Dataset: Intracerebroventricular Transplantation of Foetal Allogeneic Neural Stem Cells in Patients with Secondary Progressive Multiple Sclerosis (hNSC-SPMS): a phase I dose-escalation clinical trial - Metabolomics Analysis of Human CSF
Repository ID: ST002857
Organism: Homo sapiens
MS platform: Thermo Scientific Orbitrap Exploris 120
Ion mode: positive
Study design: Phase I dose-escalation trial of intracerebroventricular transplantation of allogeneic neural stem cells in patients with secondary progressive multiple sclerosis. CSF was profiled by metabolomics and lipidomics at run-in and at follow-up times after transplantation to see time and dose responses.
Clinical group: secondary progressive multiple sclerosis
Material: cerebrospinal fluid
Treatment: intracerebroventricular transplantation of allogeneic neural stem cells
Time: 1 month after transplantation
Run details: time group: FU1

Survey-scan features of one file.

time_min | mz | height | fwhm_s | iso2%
1.80 | 404.236 | 1.0e6 | 68 | -
1.80 | 113.964 | 8.7e5 | 54 | -
1.81 | 247.144 | 1.6e6 | 1 | -
1.81 | 130.159 | 1.1e6 | 2 | -
1.82 | 891.514 | 1.0e6 | 1 | -
1.82 | 955.264 | 9.9e5 | 1 | -
1.82 | 891.647 | 9.4e5 | 1 | -
1.82 | 835.920 | 8.2e5 | 1 | -
1.82 | 890.513 | 7.9e5 | 1 | -
1.82 | 836.106 | 7.3e5 | 1 | -
1.83 | 241.204 | 1.5e6 | 1 | -
1.84 | 195.088 | 1.3e7 | 1 | -
1.84 | 197.128 | 1.8e6 | 1 | -
1.84 | 230.085 | 2.0e6 | 1 | -
1.84 | 202.047 | 9.8e5 | 1 | -
1.85 | 156.102 | 1.3e6 | 1 | -
1.85 | 180.102 | 1.2e6 | 1 | -
1.86 | 371.101 | 1.0e6 | 16 | -
1.87 | 112.018 | 9.9e5 | 18 | -
1.87 | 74.096 | 2.3e6 | 6 | -
1.87 | 118.086 | 7.5e5 | 14 | -
1.88 | 211.144 | 8.0e5 | 2 | -
1.89 | 98.512 | 7.1e6 | 68 | -
1.89 | 171.099 | 3.2e6 | 1 | -
1.89 | 403.233 | 4.7e6 | 17 | -
1.89 | 113.964 | 1.4e6 | 12 | -
1.91 | 89.507 | 4.2e6 | 22 | -
1.92 | 246.243 | 7.8e5 | 1 | -
1.93 | 154.990 | 1.7e6 | 15 | -
1.94 | 167.055 | 7.7e6 | 1 | 7
1.94 | 149.045 | 6.6e6 | 1 | 6
1.94 | 190.071 | 4.2e6 | 1 | 7
1.94 | 182.985 | 3.4e6 | 1 | 9
1.94 | 111.020 | 2.6e6 | 18 | -
1.94 | 141.959 | 1.5e6 | 1 | -
1.94 | 404.236 | 1.0e6 | 16 | -
1.94 | 168.055 | 7.9e5 | 1 | -
1.94 | 177.040 | 7.3e5 | 1 | -
1.96 | 185.115 | 6.4e6 | 2 | -
1.96 | 163.133 | 1.2e6 | 2 | -
1.96 | 110.020 | 9.6e6 | 16 | -
1.97 | 110.522 | 8.6e5 | 17 | -
1.97 | 146.980 | 4.7e6 | 17 | -
1.97 | 362.117 | 9.5e5 | 1 | -
1.97 | 229.141 | 8.1e5 | 1 | -
1.98 | 114.073 | 1.2e7 | 1 | 4
1.99 | 144.982 | 9.4e6 | 17 | -
1.99 | 274.274 | 3.7e6 | 1 | -
2.01 | 405.285 | 8.7e5 | 1 | -
2.02 | 427.267 | 6.2e6 | 2 | 3
2.02 | 387.274 | 9.6e5 | 2 | -
2.02 | 425.215 | 1.8e6 | 21 | -
2.05 | 776.233 | 1.3e6 | 9 | -
2.06 | 295.227 | 2.0e6 | 2 | -
2.06 | 227.164 | 1.1e6 | 1 | -
2.07 | 313.237 | 7.9e5 | 2 | -
2.07 | 353.230 | 4.5e6 | 1 | 2
2.07 | 331.248 | 4.0e6 | 2 | 2
2.07 | 299.110 | 2.5e6 | 1 | -
2.08 | 427.267 | 5.1e6 | 1 | 3
2.08 | 405.285 | 9.4e5 | 1 | -
2.08 | 339.054 | 8.6e5 | 2 | -
2.11 | 781.188 | 1.7e6 | 10 | 49
2.12 | 213.146 | 1.0e6 | 1 | -
2.13 | 223.064 | 7.2e7 | 1 | 11
2.13 | 224.064 | 1.4e7 | 1 | 5
2.13 | 226.951 | 1.1e7 | 1 | 1
2.13 | 90.977 | 7.5e6 | 1 | -
2.13 | 182.985 | 4.6e6 | 2 | 9
2.13 | 158.964 | 3.8e6 | 1 | -
2.13 | 141.959 | 1.7e6 | 2 | -
2.13 | 362.926 | 1.7e6 | 1 | -
2.13 | 248.059 | 1.5e6 | 1 | 10
2.13 | 430.914 | 1.3e6 | 1 | -
2.13 | 216.923 | 1.3e6 | 1 | -
2.13 | 294.939 | 1.2e6 | 1 | -
2.13 | 445.120 | 1.2e6 | 1 | 19
2.13 | 264.090 | 1.1e6 | 1 | 10
2.13 | 135.003 | 1.1e6 | 1 | -
2.13 | 808.583 | 1.0e6 | 1 | -
2.13 | 263.056 | 9.1e5 | 1 | -
2.13 | 207.032 | 8.1e5 | 1 | -
2.13 | 304.894 | 8.1e5 | 1 | -
2.13 | 786.601 | 1.3e6 | 12 | -
2.14 | 353.230 | 6.7e6 | 1 | 2
2.14 | 331.248 | 3.2e6 | 1 | -
2.14 | 279.093 | 1.3e6 | 1 | -
2.14 | 295.227 | 1.1e6 | 1 | -
2.14 | 301.075 | 8.3e5 | 1 | -
2.15 | 437.194 | 1.8e6 | 1 | -
2.15 | 299.104 | 9.0e5 | 1 | -
2.16 | 776.233 | 8.5e5 | 8 | 48
2.16 | 489.071 | 8.6e5 | 2 | 19
2.17 | 225.148 | 8.4e5 | 1 | -
2.18 | 110.020 | 5.2e6 | 8 | -
2.18 | 98.512 | 2.6e6 | 8 | -
2.18 | 89.507 | 1.8e6 | 4 | -
2.18 | 158.154 | 2.4e6 | 1 | -
2.19 | 415.212 | 7.8e7 | 1 | 4
2.19 | 432.238 | 4.3e7 | 1 | 4
2.19 | 846.443 | 8.1e6 | 1 | 15
2.19 | 460.270 | 5.5e6 | 1 | 4
2.19 | 458.254 | 3.1e6 | 1 | -
2.19 | 531.274 | 2.9e6 | 1 | -
2.19 | 281.138 | 2.1e6 | 1 | -
2.19 | 488.301 | 1.3e6 | 1 | -
2.19 | 505.181 | 1.3e6 | 1 | 6
2.19 | 119.085 | 1.1e6 | 1 | -
2.19 | 255.582 | 1.1e6 | 1 | -
2.19 | 397.201 | 9.9e5 | 1 | -
2.19 | 442.171 | 9.4e5 | 1 | -
2.19 | 295.118 | 9.3e5 | 1 | -
2.20 | 437.193 | 6.7e7 | 1 | 4
2.20 | 851.398 | 1.8e7 | 1 | 17
2.20 | 355.070 | 3.4e6 | 1 | -
2.20 | 413.073 | 2.9e6 | 1 | 15
2.20 | 453.168 | 1.2e6 | 2 | 7
2.20 | 373.081 | 1.1e6 | 1 | -
2.20 | 356.069 | 8.8e5 | 1 | -
2.20 | 74.096 | 2.7e6 | 2 | -
2.20 | 154.990 | 8.8e5 | 8 | -
2.21 | 116.053 | 1.0e6 | 1 | -
2.21 | 185.136 | 8.3e5 | 1 | -
2.24 | 781.188 | 9.2e5 | 5 | -
2.27 | 182.985 | 2.7e6 | 1 | 10
2.27 | 141.959 | 9.0e5 | 1 | -
2.27 | 223.064 | 4.6e6 | 1 | 11
2.27 | 297.082 | 4.2e6 | 1 | 14
2.27 | 337.075 | 1.5e6 | 1 | -
2.30 | 563.090 | 1.5e6 | 1 | 29
2.30 | 447.099 | 2.9e6 | 2 | 20
2.30 | 465.110 | 1.4e6 | 2 | 20
2.30 | 429.089 | 1.2e6 | 2 | 21
2.31 | 487.092 | 8.5e6 | 2 | 22
2.31 | 482.137 | 1.7e6 | 1 | 21
2.32 | 291.196 | 8.3e5 | 1 | -
2.34 | 487.092 | 3.8e6 | 1 | 20
2.34 | 447.099 | 1.7e6 | 1 | 21
2.34 | 628.195 | 7.8e5 | 2 | 34
2.34 | 429.089 | 7.6e5 | 1 | 21
2.34 | 693.117 | 1.7e6 | 3 | 40
2.34 | 633.151 | 1.3e6 | 2 | 29
2.34 | 688.162 | 1.3e6 | 3 | 43
2.35 | 419.183 | 2.4e6 | 1 | -
2.35 | 414.228 | 1.1e6 | 1 | -
2.38 | 267.172 | 7.6e5 | 2 | -
2.40 | 397.293 | 2.0e6 | 1 | 3
2.41 | 411.094 | 4.0e7 | 1 | 19
2.41 | 226.951 | 6.9e6 | 2 | 1
2.41 | 389.112 | 6.3e6 | 2 | 16
2.41 | 371.101 | 6.2e6 | 1 | 17
2.41 | 297.083 | 3.2e6 | 2 | 13
2.41 | 90.977 | 2.4e6 | 2 | -
2.41 | 479.081 | 2.3e6 | 1 | 15
2.41 | 158.964 | 1.2e6 | 2 | -
2.41 | 362.926 | 1.2e6 | 5 | -
2.41 | 430.914 | 9.6e5 | 6 | 2
2.41 | 113.071 | 7.9e5 | 2 | -
2.42 | 395.277 | 9.7e6 | 1 | 2
2.42 | 355.284 | 1.1e6 | 1 | -
2.43 | 421.233 | 1.4e6 | 1 | -
2.43 | 399.251 | 9.9e5 | 1 | -
2.44 | 561.111 | 6.1e6 | 1 | 26
2.44 | 728.229 | 9.7e5 | 5 | -
2.44 | 637.109 | 9.6e5 | 1 | 30
2.44 | 539.129 | 7.9e5 | 1 | 20
2.44 | 729.230 | 7.8e5 | 4 | -
2.47 | 223.064 | 4.2e6 | 3 | 9
2.47 | 463.131 | 9.4e5 | 2 | -
2.47 | 519.139 | 8.6e5 | 3 | -
2.47 | 707.169 | 2.8e8 | 3 | 52
2.47 | 702.214 | 1.1e8 | 4 | 50
2.47 | 667.177 | 2.2e7 | 3 | 36
2.47 | 445.120 | 7.2e6 | 3 | 20
2.47 | 395.277 | 5.7e6 | 1 | -
2.47 | 730.246 | 2.9e6 | 4 | 42
2.47 | 729.151 | 2.6e6 | 4 | 41
2.47 | 429.089 | 2.6e6 | 2 | 18
2.47 | 651.146 | 2.0e6 | 2 | 41
2.47 | 355.070 | 1.8e6 | 2 | 23
2.47 | 685.187 | 1.5e6 | 3 | 39
2.47 | 315.093 | 7.5e5 | 3 | -
2.48 | 775.157 | 2.1e6 | 4 | 40
2.48 | 723.143 | 9.2e5 | 7 | 48
2.49 | 81.045 | 3.5e6 | 3 | -
2.49 | 113.071 | 2.1e6 | 1 | -
2.49 | 124.087 | 1.3e6 | 1 | -
2.51 | 74.096 | 2.5e6 | 6 | -
2.52 | 110.020 | 1.1e6 | 8 | -
2.54 | 146.980 | 9.2e6 | 6 | -
2.54 | 90.977 | 2.3e6 | 5 | -
2.54 | 145.985 | 8.3e5 | 5 | -
2.54 | 121.966 | 7.6e5 | 6 | -
2.59 | 485.113 | 5.1e8 | 1 | 29
2.59 | 445.120 | 7.4e7 | 1 | 22
2.59 | 463.131 | 6.7e7 | 2 | 22
2.59 | 480.158 | 3.0e7 | 2 | 21
2.59 | 371.101 | 1.8e7 | 2 | 14
2.59 | 297.083 | 1.5e7 | 2 | 12
2.59 | 223.064 | 1.5e7 | 1 | 9
2.59 | 167.055 | 6.6e6 | 2 | 8
2.59 | 149.045 | 3.9e6 | 2 | 6
2.59 | 507.095 | 3.1e6 | 1 | 19
2.59 | 298.082 | 2.7e6 | 2 | 6
2.59 | 224.063 | 2.1e6 | 1 | 7
2.59 | 190.071 | 2.1e6 | 2 | 10
2.59 | 429.089 | 2.1e6 | 1 | 21
2.59 | 299.062 | 2.0e6 | 2 | 21
2.59 | 501.087 | 1.6e6 | 2 | 24
2.59 | 248.059 | 1.5e6 | 1 | 7
2.59 | 467.124 | 1.2e6 | 2 | -
2.59 | 281.051 | 1.2e6 | 2 | 15
2.59 | 355.070 | 1.1e6 | 1 | 16
2.59 | 470.090 | 1.1e6 | 1 | 24
2.59 | 449.113 | 1.0e6 | 1 | -
2.59 | 168.055 | 8.7e5 | 1 | -
2.59 | 241.074 | 7.7e5 | 2 | -
2.59 | 322.078 | 7.6e5 | 2 | -
2.59 | 489.106 | 8.6e6 | 1 | 4
2.59 | 553.100 | 7.9e6 | 1 | 18
2.61 | 637.109 | 1.9e6 | 1 | 40
2.61 | 857.186 | 4.1e6 | 2 | 54
2.61 | 702.214 | 8.1e5 | 5 | -
2.62 | 144.982 | 2.1e7 | 5 | 48
2.62 | 74.096 | 2.1e6 | 13 | -
2.63 | 121.966 | 8.4e5 | 5 | -
2.63 | 635.130 | 8.4e6 | 1 | 35
2.63 | 630.175 | 1.8e6 | 1 | 32
2.65 | 659.288 | 3.3e6 | 1 | 7
2.65 | 628.195 | 2.9e6 | 2 | 33
2.65 | 654.332 | 1.4e6 | 1 | 6
2.65 | 637.306 | 1.2e6 | 1 | -
2.65 | 633.151 | 5.9e6 | 2 | 34
2.66 | 517.371 | 1.0e6 | 2 | 6
2.67 | 635.130 | 1.5e7 | 2 | 39
2.67 | 630.175 | 2.9e6 | 1 | 32
2.67 | 595.137 | 9.6e5 | 1 | 34
2.68 | 473.345 | 1.6e6 | 2 | 4
2.69 | 429.319 | 1.9e6 | 2 | 3
2.69 | 553.256 | 1.1e6 | 1 | 7
2.70 | 385.293 | 1.3e6 | 2 | 2
2.70 | 114.074 | 9.9e5 | 2 | 4
2.70 | 315.093 | 9.8e5 | 2 | 14
2.70 | 299.062 | 8.2e5 | 2 | 12
2.71 | 575.127 | 1.8e6 | 1 | 25
2.73 | 371.101 | 1.4e6 | 2 | -
2.73 | 425.110 | 1.3e6 | 1 | 17
2.73 | 429.319 | 1.0e6 | 1 | -
2.73 | 763.084 | 7.4e5 | 1 | 46
2.73 | 385.293 | 1.3e6 | 1 | 3
2.75 | 341.266 | 1.4e6 | 1 | -
2.75 | 427.303 | 2.6e6 | 2 | 4
2.78 | 857.186 | 1.8e6 | 3 | 67
2.79 | 850.252 | 1.9e6 | 2 | 49
2.79 | 852.231 | 9.7e5 | 3 | 64
2.80 | 545.080 | 2.3e6 | 1 | 26
2.81 | 226.951 | 1.6e7 | 2 | 1
2.81 | 90.977 | 7.9e6 | 2 | -
2.81 | 158.964 | 4.2e6 | 2 | 1
2.81 | 362.926 | 3.1e6 | 2 | 2
2.81 | 430.914 | 2.6e6 | 6 | 2
2.81 | 294.939 | 1.9e6 | 2 | -
2.81 | 498.901 | 1.1e6 | 18 | -
2.81 | 463.131 | 2.1e7 | 1 | 23
2.81 | 445.120 | 2.1e6 | 2 | 22
2.81 | 531.387 | 1.3e6 | 3 | 7
2.81 | 486.147 | 8.9e5 | 2 | 21
2.81 | 114.074 | 8.0e5 | 1 | -
2.82 | 487.361 | 2.7e6 | 3 | 5
2.82 | 425.215 | 2.1e6 | 16 | -
2.82 | 575.413 | 7.6e5 | 2 | 6
2.83 | 443.334 | 2.7e6 | 4 | -
2.84 | 338.342 | 4.4e7 | 3 | -
2.84 | 331.284 | 3.7e6 | 2 | 2
2.84 | 313.274 | 2.7e6 | 2 | 1
2.84 | 773.074 | 1.5e6 | 2 | 46
2.85 | 340.348 | 1.3e6 | 3 | -
2.85 | 850.252 | 1.0e7 | 2 | 62
2.86 | 399.308 | 3.1e6 | 3 | -
2.87 | 554.176 | 1.2e8 | 2 | 29
2.87 | 371.101 | 8.6e7 | 2 | 18
2.87 | 223.064 | 7.6e6 | 2 | 10
2.87 | 355.070 | 5.7e6 | 2 | 10
2.87 | 445.120 | 4.4e6 | 2 | 22
2.87 | 582.208 | 3.6e6 | 3 | 23
2.87 | 575.106 | 2.2e6 | 2 | 29
2.87 | 299.062 | 1.8e6 | 2 | -
2.87 | 355.282 | 1.6e6 | 3 | -
2.87 | 375.095 | 1.2e6 | 2 | -
2.87 | 224.063 | 1.2e6 | 2 | -
2.87 | 248.059 | 1.2e6 | 2 | -
2.87 | 281.052 | 9.9e5 | 2 | -
2.88 | 559.131 | 7.2e8 | 2 | 36
2.88 | 519.139 | 6.3e7 | 2 | 26
2.88 | 563.125 | 2.3e7 | 2 | 4
2.88 | 537.150 | 1.7e7 | 2 | 26
2.88 | 627.119 | 6.2e6 | 2 | 29
2.88 | 581.114 | 3.3e6 | 2 | 27
2.88 | 167.055 | 3.0e6 | 2 | -
2.88 | 297.082 | 2.6e6 | 2 | -
2.88 | 503.108 | 2.5e6 | 2 | 22
2.88 | 149.045 | 2.2e6 | 2 | -
2.88 | 190.071 | 2.0e6 | 2 | -
2.88 | 523.133 | 1.2e6 | 2 | -
2.88 | 544.109 | 1.2e6 | 2 | 27
2.88 | 177.040 | 9.8e5 | 1 | -
2.89 | 545.079 | 1.3e6 | 2 | 24
2.90 | 144.982 | 7.5e6 | 2 | -
2.90 | 709.149 | 8.8e5 | 1 | 28
2.90 | 855.207 | 2.9e7 | 1 | 61
2.90 | 850.252 | 8.0e6 | 1 | 65
2.90 | 815.215 | 1.0e6 | 2 | 64
2.91 | 845.113 | 7.9e5 | 2 | 70
2.92 | 353.266 | 2.7e6 | 1 | 2
2.93 | 331.284 | 4.7e6 | 2 | 2
2.93 | 313.274 | 2.7e6 | 2 | 2
2.94 | 709.149 | 1.1e7 | 1 | 46
2.94 | 704.193 | 3.7e6 | 1 | 43
2.95 | 554.176 | 6.8e6 | 3 | 26
2.95 | 74.096 | 1.9e6 | 21 | -
2.96 | 485.113 | 2.3e6 | 16 | 20
2.97 | 144.982 | 1.1e7 | 19 | -
2.97 | 146.980 | 5.2e6 | 19 | -
2.97 | 90.977 | 2.3e6 | 7 | -
3.00 | 338.342 | 4.8e6 | 3 | 3
3.00 | 709.149 | 7.1e6 | 2 | 43
3.00 | 704.193 | 2.0e6 | 2 | 42
3.02 | 158.964 | 1.2e6 | 9 | -
3.02 | 457.350 | 8.3e5 | 4 | 4
3.03 | 413.324 | 9.8e5 | 2 | 3
3.05 | 630.175 | 3.1e6 | 2 | 32
3.06 | 635.130 | 5.1e6 | 2 | 35
3.06 | 703.117 | 3.3e6 | 2 | 36
3.06 | 595.137 | 1.4e6 | 2 | 31
3.06 | 657.112 | 8.5e5 | 2 | 29
3.07 | 649.146 | 1.8e6 | 1 | 35
3.07 | 644.190 | 7.7e5 | 1 | 35
3.12 | 499.128 | 1.5e7 | 2 | 23
3.12 | 494.173 | 6.9e6 | 2 | 21
3.12 | 445.120 | 4.3e6 | 2 | 21
3.12 | 477.146 | 1.4e6 | 2 | 20
3.13 | 455.335 | 1.2e6 | 2 | 3
3.17 | 521.204 | 8.3e5 | 2 | 15
3.20 | 430.914 | 1.4e6 | 12 | -
3.20 | 362.926 | 1.3e6 | 12 | -
3.23 | 619.099 | 4.5e6 | 2 | 35
3.23 | 614.143 | 1.3e6 | 2 | 33
3.25 | 642.211 | 4.3e6 | 4 | 37
3.26 | 359.316 | 2.1e6 | 2 | 2
3.26 | 341.305 | 1.2e6 | 2 | 2
3.27 | 695.097 | 3.1e6 | 1 | 42
3.27 | 690.141 | 2.0e6 | 1 | 42
3.27 | 635.130 | 1.0e6 | 1 | 29
3.28 | 647.166 | 5.6e6 | 4 | 38
3.28 | 669.242 | 1.2e6 | 2 | 31
3.31 | 617.119 | 9.1e5 | 4 | -
3.31 | 649.125 | 1.8e6 | 3 | -
3.31 | 619.099 | 1.6e6 | 3 | 36
3.31 | 657.130 | 1.4e6 | 3 | -
3.32 | 297.082 | 9.0e5 | 3 | -
3.32 | 769.125 | 7.5e5 | 3 | -
3.32 | 633.150 | 5.2e8 | 3 | 44
3.32 | 593.158 | 1.9e7 | 2 | 33
3.32 | 223.064 | 1.8e7 | 3 | 9
3.32 | 371.101 | 1.6e7 | 3 | 18
3.32 | 445.120 | 6.9e6 | 3 | 22
3.32 | 224.063 | 2.4e6 | 3 | 9
3.32 | 577.127 | 1.5e6 | 2 | -
3.32 | 389.112 | 1.2e6 | 3 | -
3.33 | 628.195 | 1.5e8 | 3 | 38
3.33 | 701.138 | 5.1e6 | 3 | 38
3.33 | 655.133 | 5.0e6 | 3 | -
3.33 | 611.169 | 4.5e6 | 3 | 30
3.33 | 355.070 | 3.9e6 | 3 | -
3.33 | 656.227 | 3.9e6 | 3 | 32
3.33 | 241.074 | 1.3e6 | 3 | -
3.33 | 248.059 | 1.1e6 | 3 | -
3.33 | 356.069 | 7.8e5 | 3 | -
3.33 | 651.122 | 7.6e5 | 3 | -
3.33 | 618.126 | 7.4e5 | 3 | -
3.36 | 559.132 | 2.0e6 | 3 | 26
3.36 | 785.147 | 4.8e6 | 1 | 52
3.36 | 780.191 | 9.0e5 | 1 | 54
3.37 | 81.045 | 2.7e6 | 4 | -
3.38 | 381.298 | 1.4e6 | 2 | 2
3.39 | 359.316 | 2.3e6 | 2 | 2
3.39 | 341.305 | 1.1e6 | 2 | 2
3.41 | 783.167 | 7.1e6 | 2 | 58
3.41 | 778.212 | 2.1e6 | 2 | 49
3.42 | 485.113 | 8.0e5 | 21 | -
3.43 | 707.169 | 1.7e6 | 2 | 39
3.47 | 852.231 | 1.7e6 | 5 | 58
3.47 | 762.181 | 1.2e6 | 3 | 45
3.48 | 857.186 | 4.0e6 | 5 | 65
3.48 | 917.153 | 9.5e5 | 3 | 67
3.48 | 912.198 | 9.3e5 | 3 | 70
3.50 | 785.166 | 1.7e6 | 2 | -
3.56 | 785.147 | 1.2e6 | 2 | 48
3.60 | 430.914 | 1.4e6 | 25 | -
3.60 | 158.964 | 1.2e6 | 21 | -
